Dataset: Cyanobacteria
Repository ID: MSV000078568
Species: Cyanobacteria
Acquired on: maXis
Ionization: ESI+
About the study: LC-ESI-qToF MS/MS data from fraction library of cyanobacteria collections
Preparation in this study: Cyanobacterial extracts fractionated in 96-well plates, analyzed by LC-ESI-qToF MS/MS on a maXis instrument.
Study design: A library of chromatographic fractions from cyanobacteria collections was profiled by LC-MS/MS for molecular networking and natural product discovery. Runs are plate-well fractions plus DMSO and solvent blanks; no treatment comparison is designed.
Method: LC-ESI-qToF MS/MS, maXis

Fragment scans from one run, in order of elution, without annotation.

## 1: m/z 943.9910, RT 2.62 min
101.006:9 133.984:7 144.988:6 402.370:6 641.647:7 651.706:6 658.327:6 658.670:5 764.170:5 808.182:6 829.237:7 832.220:6 835.771:5 838.673:7 851.614:6 875.413:8 937.764:6 943.989:100

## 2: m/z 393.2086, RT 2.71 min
149.024:8 152.936:9 190.164:7 213.047:7 225.113:7 238.002:10 258.980:7 271.928:7 288.048:8 291.935:10 307.136:8 308.973:7 311.907:9 314.856:7 314.951:7 315.937:9 317.017:10 349.126:10 371.047:8 376.398:12 385.935:9 393.210:100

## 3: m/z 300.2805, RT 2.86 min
91.129:2 117.077:2 139.069:3 140.142:8 141.146:4 142.945:2 162.972:7 174.068:3 198.049:2 209.151:3 219.064:2 223.095:2 235.098:3 239.235:2 240.987:5 241.107:2 252.236:2 257.979:4 258.257:4 263.733:4 283.180:2 300.278:100

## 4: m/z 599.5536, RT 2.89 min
136.972:10 140.145:9 141.147:10 182.127:10 190.118:9 199.014:11 249.110:9 319.175:9 348.285:19 374.307:14 383.215:9 460.423:15 462.401:10 465.044:11 473.961:9 487.425:14 519.493:11 519.983:10 528.487:11 540.009:11 545.963:11 599.548:100

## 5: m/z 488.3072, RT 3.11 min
103.036:18 171.070:19 174.150:24 177.019:17 225.016:20 229.016:18 242.885:22 349.141:17 356.662:19 368.935:19 413.266:100 415.282:20 417.709:17 422.448:27 426.321:22 430.287:18 441.229:17 452.231:20 470.290:57 472.299:17 485.082:18 485.305:28

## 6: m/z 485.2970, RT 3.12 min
107.043:30 193.081:26 217.962:41 228.143:55 280.308:28 338.255:30 341.226:28 353.161:30 382.881:38 387.196:34 396.056:32 401.169:31 405.926:26 407.149:29 411.118:31 412.422:30 413.270:48 426.014:29 432.519:34 466.307:27 470.292:100 471.314:26

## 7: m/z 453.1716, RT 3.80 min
99.989:5 124.990:5 178.052:6 182.971:5 222.010:6 239.165:5 261.073:6 298.163:7 301.043:5 301.081:5 315.757:8 315.920:5 317.141:5 322.140:5 330.107:5 332.145:6 338.171:5 367.053:5 388.870:5 451.220:5 451.281:5 453.168:100

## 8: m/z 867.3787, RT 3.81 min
135.873:3 175.937:2 186.156:3 217.122:3 242.082:3 285.999:4 336.946:4 388.171:4 437.192:7 449.206:3 449.249:3 453.165:100 453.391:2 454.170:29 455.168:17 455.232:3 456.164:7 640.048:3 745.623:2 789.043:3 806.706:3 842.940:3

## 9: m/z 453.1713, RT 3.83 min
79.890:4 196.122:5 208.929:6 223.972:4 237.144:5 250.734:5 252.081:5 272.861:4 281.915:5 319.161:4 355.232:5 371.258:4 375.338:5 378.126:4 382.885:5 414.259:4 450.194:4 451.208:4 451.254:5 453.168:100

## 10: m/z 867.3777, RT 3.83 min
207.763:2 322.708:2 332.976:1 337.275:2 360.264:2 378.707:2 429.187:1 437.188:7 449.219:2 450.532:2 453.167:100 454.170:35 454.316:1 455.046:1 455.169:15 456.166:5 548.930:1 577.915:1 672.916:1 685.112:1 707.840:1 773.006:2

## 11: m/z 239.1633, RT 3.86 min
116.003:9 119.088:8 142.009:7 149.091:7 152.116:8 162.974:100 163.074:8 163.969:8 178.159:8 180.985:64 185.058:7 191.075:9 199.002:9 209.016:9 211.984:9 217.105:9 223.948:8 225.093:7 236.987:15 237.107:10 237.188:8 239.160:16

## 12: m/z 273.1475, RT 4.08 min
95.046:7 135.081:7 162.975:7 163.066:9 184.012:8 196.128:8 196.959:8 198.911:7 199.017:7 199.133:8 207.044:8 212.955:8 215.101:8 215.980:8 217.061:7 223.163:9 240.969:7 241.927:8 252.104:8 259.080:7 271.133:11 273.145:100

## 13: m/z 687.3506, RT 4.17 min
238.768:3 273.149:5 276.760:3 302.741:3 303.117:3 313.137:3 353.228:3 371.009:3 434.243:3 435.874:3 436.224:3 436.914:3 437.105:3 437.193:100 438.196:35 439.198:12 462.993:3 496.811:3 580.799:3 607.783:3 684.326:3 685.372:3

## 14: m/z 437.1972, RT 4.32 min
110.107:6 197.079:8 211.882:6 220.933:4 231.149:6 258.149:5 261.153:5 270.107:5 282.903:13 285.075:5 291.117:7 295.090:5 337.224:5 342.175:4 356.899:5 357.106:4 386.233:4 391.192:6 403.808:4 428.746:6 435.225:8 437.195:100

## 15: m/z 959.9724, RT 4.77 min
145.149:8 226.954:8 282.173:9 379.199:7 431.333:6 526.251:6 617.259:7 625.404:8 627.800:8 702.862:8 758.749:8 771.143:7 869.193:7 872.364:8 875.688:8 875.959:9 880.789:9 896.264:8 911.093:7 911.177:7 916.766:6 959.965:100

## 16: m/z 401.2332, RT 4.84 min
170.134:37 209.134:40 241.151:47 260.135:38 270.159:47 273.146:64 302.893:39 313.183:46 315.183:47 324.205:58 325.214:100 327.196:39 338.914:50 339.185:61 339.226:38 341.211:78 377.376:40 383.219:90 384.234:50 386.249:58 399.193:69 399.309:44

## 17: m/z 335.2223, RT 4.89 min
121.103:6 143.040:7 149.132:7 159.080:6 192.987:7 215.142:8 220.070:6 223.092:6 225.117:6 229.091:9 255.184:6 257.976:11 258.282:8 295.165:6 304.875:8 313.686:8 316.116:8 332.658:7 333.168:17 333.202:12 333.236:10 335.220:100

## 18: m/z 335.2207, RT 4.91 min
143.095:6 149.101:7 153.127:6 160.104:9 162.978:5 173.208:6 180.977:5 182.109:5 186.928:5 197.972:5 214.918:5 253.142:5 258.287:12 259.170:5 273.155:5 278.074:6 312.166:7 315.115:5 321.945:6 333.169:13 333.232:9 335.220:100

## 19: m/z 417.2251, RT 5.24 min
158.070:9 167.069:15 175.071:11 178.099:17 179.067:51 187.073:9 193.085:10 199.075:9 205.081:15 207.102:21 219.098:71 220.101:15 236.102:9 245.115:100 246.120:11 259.129:29 313.180:26 353.176:9 357.205:22 371.181:64 373.189:13 417.223:87

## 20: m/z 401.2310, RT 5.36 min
147.089:13 179.070:13 219.100:17 227.099:21 230.125:15 259.132:17 259.166:12 267.132:12 285.950:13 287.160:14 324.203:27 325.213:57 326.219:16 331.178:12 340.911:13 341.208:14 355.185:15 383.265:12 383.853:12 399.218:48 399.317:15 401.230:100

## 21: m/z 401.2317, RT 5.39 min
153.093:9 157.102:10 167.068:10 178.029:10 179.068:15 197.097:8 198.101:9 205.042:9 219.109:15 220.068:9 227.106:11 233.114:9 241.157:12 278.104:9 314.178:10 323.195:10 324.230:10 325.213:8 341.214:14 370.241:9 399.214:47 401.229:100

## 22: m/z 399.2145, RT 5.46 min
133.063:11 222.123:8 230.132:8 237.149:7 251.132:7 259.135:7 267.136:43 275.185:7 287.170:9 313.176:10 315.156:9 324.679:7 325.208:9 328.179:7 331.181:7 332.205:7 353.172:15 357.142:8 381.202:10 381.277:7 383.214:7 399.214:100

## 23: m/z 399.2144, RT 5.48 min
117.069:11 173.133:16 190.095:9 216.072:9 218.130:9 219.118:9 234.115:9 247.140:9 253.133:10 259.131:12 267.135:63 278.078:10 301.248:9 314.179:14 315.155:16 329.165:12 331.179:16 350.136:9 353.175:29 381.200:9 383.101:10 399.214:100

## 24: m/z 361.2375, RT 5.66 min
107.049:7 107.084:8 128.070:8 136.087:7 152.097:8 158.092:7 158.967:8 174.923:7 201.132:7 248.174:7 260.907:9 287.210:14 295.163:9 295.186:7 297.180:7 300.913:7 313.176:8 328.184:7 328.271:7 342.202:8 359.218:26 361.235:100

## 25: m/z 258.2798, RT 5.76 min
107.911:7 123.082:6 126.152:7 130.010:7 143.115:6 162.975:6 165.165:8 179.061:6 187.040:5 195.180:7 197.975:7 199.148:5 216.037:5 228.132:6 229.064:7 233.136:5 243.210:6 251.069:6 256.207:5 256.263:12 256.298:32 258.279:100

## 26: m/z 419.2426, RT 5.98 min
135.078:8 167.067:18 178.095:15 179.068:16 193.085:9 194.090:8 206.089:10 219.099:100 220.101:20 235.099:11 246.126:9 247.132:26 251.091:13 258.154:11 259.128:9 263.127:9 272.136:8 273.143:20 274.148:12 383.218:19 401.226:9 419.242:34

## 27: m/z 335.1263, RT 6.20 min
109.068:4 135.001:4 140.138:3 149.096:4 152.144:4 186.915:4 214.916:5 232.938:3 242.163:3 257.115:4 258.276:8 259.279:4 269.118:4 279.140:4 287.126:4 295.162:4 297.935:5 309.104:3 319.237:5 333.165:4 333.199:14 335.126:100

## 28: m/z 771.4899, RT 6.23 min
135.133:9 220.934:7 302.150:8 303.192:10 335.122:12 402.236:8 419.196:8 431.905:8 491.160:9 495.584:7 574.292:8 602.708:7 616.831:8 618.042:9 638.094:8 661.800:8 668.307:8 703.149:8 769.356:7 771.483:100

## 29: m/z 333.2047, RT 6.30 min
103.043:4 132.861:4 145.104:5 152.081:7 164.085:4 167.068:5 189.171:5 189.832:5 191.103:16 192.103:4 231.137:7 232.144:100 233.143:14 246.158:4 249.144:6 258.271:7 265.135:6 273.146:16 287.163:6 331.185:6 331.219:4 333.206:34

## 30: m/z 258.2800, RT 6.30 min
119.049:7 119.091:8 125.134:7 155.979:7 165.070:6 166.002:7 169.103:6 171.117:10 187.122:7 189.166:6 193.089:7 195.071:6 207.171:7 211.857:6 213.043:6 214.923:8 221.087:8 241.115:6 243.050:6 245.114:7 256.301:8 258.279:100

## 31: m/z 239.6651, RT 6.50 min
133.086:37 143.076:47 151.086:51 153.149:38 154.114:36 160.049:36 162.975:36 165.100:37 175.081:41 181.090:45 189.100:39 190.100:39 195.096:38 203.118:41 204.117:100 205.102:42 218.106:95 218.139:54 223.095:39 225.143:79 227.116:54 233.209:38

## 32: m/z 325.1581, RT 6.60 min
109.099:5 171.062:6 171.117:5 180.148:6 218.909:5 232.141:7 244.886:6 247.187:6 259.084:6 265.114:6 267.263:12 272.136:6 284.135:6 285.276:8 286.315:8 292.229:6 292.900:5 303.018:6 305.250:6 309.140:6 323.220:8 325.157:100

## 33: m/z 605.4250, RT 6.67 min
136.994:8 207.101:9 226.950:9 232.100:9 269.987:9 270.320:17 281.899:8 286.303:9 288.912:13 329.096:8 337.137:9 338.120:8 342.076:8 376.913:9 402.941:8 453.770:9 470.784:9 493.230:9 567.227:8 603.269:9 603.527:10 605.427:100

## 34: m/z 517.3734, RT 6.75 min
90.877:5 171.122:5 185.129:5 189.108:7 205.087:7 274.294:5 283.174:5 292.879:5 305.166:5 332.945:5 364.846:5 431.156:5 440.190:5 441.322:5 447.287:5 462.985:4 466.571:5 469.326:5 473.712:4 507.494:9 514.310:8 517.368:100

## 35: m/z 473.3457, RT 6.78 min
133.100:6 135.114:6 141.088:8 145.099:7 192.059:6 214.917:6 268.143:9 273.141:6 290.168:6 318.150:8 330.169:7 376.886:7 389.192:7 405.146:6 405.174:7 430.900:8 441.728:8 446.201:7 464.176:6 471.145:7 471.376:7 473.347:100

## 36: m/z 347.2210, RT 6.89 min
123.040:11 161.090:12 174.136:8 175.083:8 182.111:8 188.187:7 209.116:7 212.984:8 220.139:11 221.114:100 222.119:25 232.139:12 260.174:32 270.314:8 278.190:7 287.233:8 301.177:40 302.188:15 307.165:7 329.204:19 345.199:16 347.216:32

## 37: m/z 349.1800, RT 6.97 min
162.054:11 171.125:9 195.037:9 215.101:9 216.115:13 220.112:17 220.140:10 221.049:10 229.157:10 242.194:9 261.143:18 264.134:10 268.156:9 271.315:9 283.214:14 310.077:9 317.242:9 329.143:10 338.205:10 347.207:10 347.262:17 349.177:100

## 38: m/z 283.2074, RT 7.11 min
91.053:51 111.115:54 115.055:70 127.110:52 130.925:64 168.090:55 175.152:75 179.036:62 191.173:69 192.180:52 195.118:56 205.192:48 211.147:50 217.191:100 218.994:58 223.130:71 235.196:49 237.218:69 240.876:49 266.207:66 268.294:48 283.210:52

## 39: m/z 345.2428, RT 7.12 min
125.137:6 139.140:6 140.137:7 142.078:6 163.081:7 174.940:7 190.918:8 197.121:14 214.921:8 220.142:6 231.164:6 234.160:6 253.122:7 270.313:11 274.939:8 298.091:6 301.180:11 329.243:8 332.758:9 336.654:6 343.215:15 345.241:100

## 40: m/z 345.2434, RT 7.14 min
96.907:4 108.868:4 123.115:4 148.152:5 152.947:4 176.074:4 196.110:8 210.901:4 221.117:4 230.145:5 234.138:5 240.237:4 261.145:5 266.242:4 269.185:6 271.781:4 278.899:4 299.274:5 301.176:6 305.252:5 343.226:18 345.240:100

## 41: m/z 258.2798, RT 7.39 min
105.071:7 137.134:7 159.114:8 162.201:7 162.929:9 164.077:11 167.080:7 173.135:7 190.161:7 200.148:9 211.153:8 217.117:6 218.122:11 231.083:6 242.126:9 243.202:9 252.091:7 256.262:12 258.279:100

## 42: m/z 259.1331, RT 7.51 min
91.053:41 104.993:45 113.075:42 121.098:45 134.979:59 147.124:48 169.097:51 171.069:47 177.026:41 177.071:71 178.084:44 183.052:41 188.056:43 188.083:53 189.160:55 196.089:45 201.026:47 223.063:43 228.241:45 240.110:52 257.100:100 257.249:72

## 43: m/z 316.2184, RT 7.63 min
127.075:78 128.072:20 141.126:31 147.115:25 149.132:22 157.104:24 167.139:28 168.149:21 169.123:22 173.116:100 211.899:25 215.178:39 219.053:23 233.189:27 241.089:22 245.129:26 246.158:22 251.204:20 252.201:34 275.197:31 279.231:46 294.209:25

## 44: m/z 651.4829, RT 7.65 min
165.090:2 166.100:2 177.087:1 177.128:1 195.101:1 207.099:56 208.103:7 224.121:1 235.130:2 257.073:1 263.161:2 319.221:3 320.231:1 337.234:100 338.239:22 339.239:4 606.034:1

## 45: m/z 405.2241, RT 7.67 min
121.103:9 207.099:70 208.022:8 220.138:8 234.983:8 252.173:9 254.152:9 266.704:8 267.165:12 275.214:9 285.174:12 303.183:9 319.232:15 324.154:9 327.233:12 329.244:8 337.234:100 338.235:22 359.217:35 361.191:9 386.269:9 387.208:9

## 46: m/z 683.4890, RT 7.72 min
147.117:11 196.139:8 207.098:13 208.106:11 219.101:6 309.218:58 310.220:9 311.220:8 319.222:46 320.224:20 321.236:6 337.235:24 366.226:7 367.222:14 368.231:11 369.239:100 370.241:27 371.254:58 372.257:14 385.233:11 386.230:10 387.238:8

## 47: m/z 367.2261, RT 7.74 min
121.105:5 133.101:8 137.135:5 145.100:7 156.034:5 161.142:5 185.077:5 189.132:4 201.162:7 213.167:5 259.247:4 263.154:4 268.263:5 269.227:7 291.152:4 309.219:100 310.222:21 325.212:5 346.181:5 365.203:8 365.267:6 367.225:14

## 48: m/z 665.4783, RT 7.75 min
128.920:6 135.130:5 143.083:5 173.131:6 203.208:6 204.006:7 226.952:9 269.233:6 273.191:6 279.156:6 288.918:7 309.217:21 310.219:11 311.224:6 319.224:100 320.225:28 367.225:8 369.240:50 370.242:19 371.255:55 372.260:9 629.886:5

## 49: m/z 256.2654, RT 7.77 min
102.092:3 102.106:3 103.094:3 110.105:3 113.096:3 136.992:3 144.138:3 168.082:3 195.148:3 197.141:3 200.195:3 201.114:4 201.162:3 205.113:5 211.110:3 211.952:3 213.124:4 214.113:4 218.921:3 237.215:3 254.244:3 256.263:100

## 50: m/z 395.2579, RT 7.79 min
133.081:7 145.099:6 148.087:6 155.093:6 186.045:7 191.141:6 206.132:7 206.237:6 212.013:7 213.159:7 218.950:6 251.211:6 267.164:11 285.180:7 286.182:6 287.139:6 295.357:6 329.168:6 331.179:8 379.310:7 393.239:20 395.255:100

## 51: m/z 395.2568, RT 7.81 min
95.089:9 139.112:7 149.135:7 161.136:8 185.094:8 200.080:7 202.956:7 211.061:7 219.908:9 241.071:9 261.012:8 283.224:9 285.180:9 288.919:9 293.206:7 301.051:7 309.219:8 310.722:7 329.170:7 336.075:9 393.236:19 395.257:100

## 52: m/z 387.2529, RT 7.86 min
178.098:12 179.067:12 181.082:11 217.120:56 218.126:15 219.100:19 220.144:20 221.114:47 222.118:14 257.147:16 258.159:100 259.133:13 259.160:33 260.172:15 261.148:14 275.160:23 276.161:10 290.145:10 299.161:75 369.237:18 385.234:14 387.249:82

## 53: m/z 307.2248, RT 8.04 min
107.086:8 109.103:7 133.096:7 140.180:9 151.152:8 158.092:7 161.127:8 163.146:20 179.042:7 181.120:7 189.125:9 193.023:7 196.952:8 227.252:8 228.114:8 237.115:7 259.241:25 263.094:7 305.028:7 305.155:8 305.183:11 307.225:100

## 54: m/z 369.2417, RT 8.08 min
135.084:2 136.980:2 141.070:2 143.087:2 147.082:2 157.104:2 159.122:2 170.106:3 210.079:2 225.007:2 231.135:2 240.121:2 258.135:2 266.192:2 286.243:2 309.219:5 310.222:4 325.210:3 327.197:2 327.230:2 367.225:5 369.240:100

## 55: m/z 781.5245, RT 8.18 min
111.076:10 220.033:13 229.118:23 230.123:11 257.150:15 275.205:11 329.209:11 339.231:16 349.216:16 350.215:16 387.253:22 388.253:13 389.229:10 394.237:11 397.268:15 407.264:10 413.267:45 414.268:21 415.270:17 415.300:11 779.507:31 781.521:100

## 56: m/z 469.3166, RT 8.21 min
93.097:4 149.133:4 212.037:6 212.988:5 215.256:5 238.173:5 242.288:5 248.161:6 283.181:6 288.923:5 293.906:5 376.988:6 397.235:5 397.263:5 425.208:6 438.210:5 453.958:5 461.168:5 466.535:40 467.293:6 467.537:18 469.314:100

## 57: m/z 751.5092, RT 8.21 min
149.016:4 158.966:4 179.069:40 180.070:14 219.097:10 226.956:4 229.122:4 253.161:5 259.078:4 259.130:4 283.211:4 337.255:4 369.245:8 387.250:100 388.254:27 389.263:5 399.229:4 437.299:4 485.344:4 498.149:4 616.708:4 747.421:4

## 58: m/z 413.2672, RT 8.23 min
164.080:13 195.100:14 199.150:11 205.077:18 206.129:17 209.109:12 213.123:14 236.151:12 245.114:11 245.153:11 247.136:16 285.175:12 286.188:39 287.199:14 293.189:15 316.200:17 327.194:64 328.198:11 367.220:13 395.257:38 411.252:16 413.267:100

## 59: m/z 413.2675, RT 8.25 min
135.082:8 149.142:8 195.101:15 203.101:8 205.117:8 206.126:14 207.101:29 235.129:15 238.127:9 243.133:8 245.153:11 246.160:13 247.131:52 248.135:17 286.189:24 315.190:9 327.194:23 328.191:9 355.265:9 395.253:23 396.258:11 413.266:100

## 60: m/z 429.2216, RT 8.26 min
105.069:4 149.026:3 168.106:4 185.072:4 193.081:4 193.128:4 208.137:3 218.127:4 221.067:5 223.095:4 224.108:5 229.094:3 232.110:5 263.110:6 263.162:4 269.151:4 303.165:3 311.291:4 337.154:3 375.247:4 427.285:6 429.219:100

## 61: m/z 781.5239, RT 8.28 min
77.074:4 132.055:5 177.091:6 201.157:4 203.140:4 220.934:4 230.129:4 245.150:21 297.179:5 313.215:11 325.206:4 327.194:5 329.165:4 345.202:5 395.255:5 408.256:4 413.266:9 414.278:4 513.320:7 514.327:6 779.500:4 781.520:100

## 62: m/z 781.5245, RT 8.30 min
177.089:3 229.121:3 245.151:4 287.160:3 297.184:3 313.213:5 385.231:3 395.259:3 409.230:3 413.267:6 414.275:5 481.329:5 483.335:3 487.292:3 495.306:3 513.316:14 514.319:4 515.334:3 549.385:3 779.521:4 779.596:3 781.521:100

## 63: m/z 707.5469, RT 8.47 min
109.107:5 129.103:7 163.137:6 169.079:6 185.093:6 193.122:5 199.163:7 226.951:9 251.163:6 257.226:5 263.161:49 264.165:23 265.993:7 345.234:6 347.252:24 365.267:100 366.270:16 369.237:10 387.255:6 466.523:5 637.881:6 705.503:5
